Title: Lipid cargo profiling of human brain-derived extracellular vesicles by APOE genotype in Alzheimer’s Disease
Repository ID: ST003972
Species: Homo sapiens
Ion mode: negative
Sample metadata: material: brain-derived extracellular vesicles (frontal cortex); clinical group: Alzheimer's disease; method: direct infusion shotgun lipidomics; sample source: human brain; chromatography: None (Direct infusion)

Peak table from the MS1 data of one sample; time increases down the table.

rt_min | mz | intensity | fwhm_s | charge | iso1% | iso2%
0.03 | 850.556 | 6.0e4 | 5 | - | - | -
0.03 | 850.525 | 5.9e4 | 3 | - | - | -
0.03 | 756.556 | 5.6e4 | 7 | - | - | -
0.03 | 828.564 | 5.4e4 | 6 | - | - | -
0.03 | 872.567 | 5.2e4 | 5 | - | - | -
0.05 | 564.344 | 6.1e4 | 5 | - | - | -
0.06 | 753.565 | 6.1e4 | 4 | - | - | -
0.06 | 856.645 | 5.8e4 | 7 | - | - | -
0.06 | 856.501 | 5.3e4 | 4 | - | - | -
0.06 | 709.443 | 5.2e4 | 3 | - | - | -
0.06 | 779.521 | 4.8e4 | 5 | - | - | -
0.06 | 778.540 | 4.2e4 | 6 | - | - | -
0.07 | 874.584 | 5.9e4 | 8 | - | - | -
0.07 | 870.517 | 5.5e4 | 4 | - | - | -
0.07 | 878.632 | 5.1e4 | 4 | - | - | -
0.07 | 912.568 | 4.6e4 | 4 | - | - | -
0.08 | 821.490 | 5.4e4 | 12 | - | - | -
0.08 | 561.109 | 5.0e4 | 9 | - | - | -
0.08 | 861.597 | 4.4e4 | 4 | - | - | -
0.09 | 579.029 | 4.3e4 | 4 | - | - | -
0.10 | 723.498 | 6.1e4 | 12 | - | - | -
0.10 | 735.522 | 5.4e4 | 14 | - | - | -
0.10 | 873.534 | 5.1e4 | 8 | - | - | -
0.10 | 869.613 | 4.9e4 | 4 | - | - | -
0.10 | 585.436 | 4.7e4 | 4 | - | - | -
0.10 | 658.573 | 4.6e4 | 5 | - | - | -
0.10 | 581.330 | 5.4e4 | 8 | - | - | -
0.10 | 620.358 | 5.0e4 | 8 | - | - | -
0.10 | 603.533 | 4.5e4 | 5 | - | - | -
0.11 | 830.593 | 4.7e4 | 7 | - | - | -
0.11 | 558.315 | 4.1e4 | 5 | - | - | -
0.12 | 769.518 | 4.9e4 | 8 | - | - | -
0.14 | 578.347 | 4.5e4 | 4 | - | - | -
0.14 | 826.584 | 4.1e4 | 3 | - | - | -
0.15 | 796.601 | 4.8e4 | 7 | - | - | -
0.15 | 842.552 | 4.6e4 | 3 | - | - | -
0.16 | 559.954 | 5.6e4 | 8 | - | - | -
0.16 | 579.295 | 4.3e4 | 5 | - | - | -
0.17 | 854.522 | 5.3e4 | 6 | - | - | -
0.17 | 745.523 | 5.1e4 | 7 | - | - | -
0.17 | 803.583 | 4.6e4 | 4 | - | - | -
0.17 | 692.944 | 5.7e4 | 5 | - | - | -
0.17 | 609.951 | 5.3e4 | 11 | - | - | -
0.18 | 737.494 | 5.5e4 | 10 | - | - | -
0.18 | 593.311 | 4.1e4 | 3 | - | - | -
0.21 | 943.805 | 5.2e4 | 3 | - | - | -
0.21 | 715.571 | 5.1e4 | 9 | - | - | -
0.21 | 856.500 | 4.1e4 | 3 | - | - | -
0.22 | 856.645 | 5.9e4 | 3 | - | - | -
0.22 | 751.529 | 5.8e4 | 6 | - | - | -
0.22 | 754.518 | 5.5e4 | 5 | - | - | -
0.22 | 652.384 | 5.2e4 | 12 | - | - | -
0.22 | 896.568 | 5.1e4 | 9 | - | - | -
0.22 | 653.493 | 4.9e4 | 10 | - | - | -
0.22 | 591.404 | 4.4e4 | 4 | - | - | -
0.23 | 886.656 | 5.6e4 | 4 | - | - | -
0.23 | 970.942 | 5.4e4 | 6 | - | - | -
0.23 | 629.420 | 5.3e4 | 4 | - | - | -
0.23 | 779.521 | 5.3e4 | 9 | - | - | -
0.23 | 850.557 | 4.8e4 | 4 | - | - | -
0.23 | 756.592 | 4.2e4 | 4 | - | - | -
0.23 | 835.569 | 5.5e4 | 9 | - | - | -
0.23 | 627.533 | 5.0e4 | 4 | - | - | -
0.23 | 805.504 | 4.8e4 | 12 | - | - | -
0.23 | 813.585 | 4.1e4 | 5 | - | - | -
0.24 | 828.506 | 4.8e4 | 3 | - | - | -
0.24 | 870.515 | 4.2e4 | 7 | - | - | -
0.25 | 819.538 | 5.2e4 | 8 | - | - | -
0.30 | 891.672 | 6.0e4 | 6 | - | - | -
0.30 | 831.525 | 5.6e4 | 3 | - | - | -
0.30 | 811.570 | 5.4e4 | 16 | - | - | -
0.30 | 671.596 | 5.2e4 | 5 | - | - | -
0.30 | 821.518 | 5.1e4 | 5 | - | - | -
0.30 | 678.400 | 4.7e4 | 5 | - | - | -
0.31 | 973.840 | 5.3e4 | 7 | - | - | -
0.31 | 671.467 | 5.3e4 | 5 | - | - | -
0.31 | 574.145 | 4.9e4 | 6 | - | - | -
0.32 | 556.341 | 6.0e4 | 8 | - | - | -
0.32 | 597.430 | 5.7e4 | 5 | - | - | -
0.32 | 821.490 | 5.7e4 | 11 | - | - | -
0.32 | 638.369 | 5.5e4 | 7 | - | - | -
0.32 | 578.276 | 4.9e4 | 3 | - | - | -
0.32 | 716.299 | 4.6e4 | 3 | - | - | -
0.32 | 561.109 | 4.6e4 | 3 | - | - | -
0.33 | 745.523 | 5.7e4 | 7 | - | - | -
0.33 | 823.566 | 5.6e4 | 6 | - | - | -
0.33 | 850.524 | 4.3e4 | 5 | - | - | -
0.35 | 661.548 | 5.6e4 | 5 | - | - | -
0.35 | 772.535 | 5.6e4 | 3 | - | - | -
0.36 | 799.532 | 5.8e4 | 23 | - | - | -
0.36 | 830.593 | 5.5e4 | 15 | - | - | -
0.36 | 833.612 | 5.1e4 | 5 | - | - | -
0.36 | 743.488 | 5.0e4 | 4 | - | - | -
0.36 | 796.602 | 4.4e4 | 5 | - | - | -
0.37 | 606.379 | 5.6e4 | 13 | - | - | -
0.37 | 668.380 | 5.6e4 | 11 | - | - | -
0.37 | 902.546 | 5.1e4 | 12 | - | - | -
0.37 | 856.499 | 4.8e4 | 2 | - | - | -
0.37 | 965.562 | 5.6e4 | 8 | - | - | -
0.37 | 819.633 | 5.2e4 | 5 | - | - | -
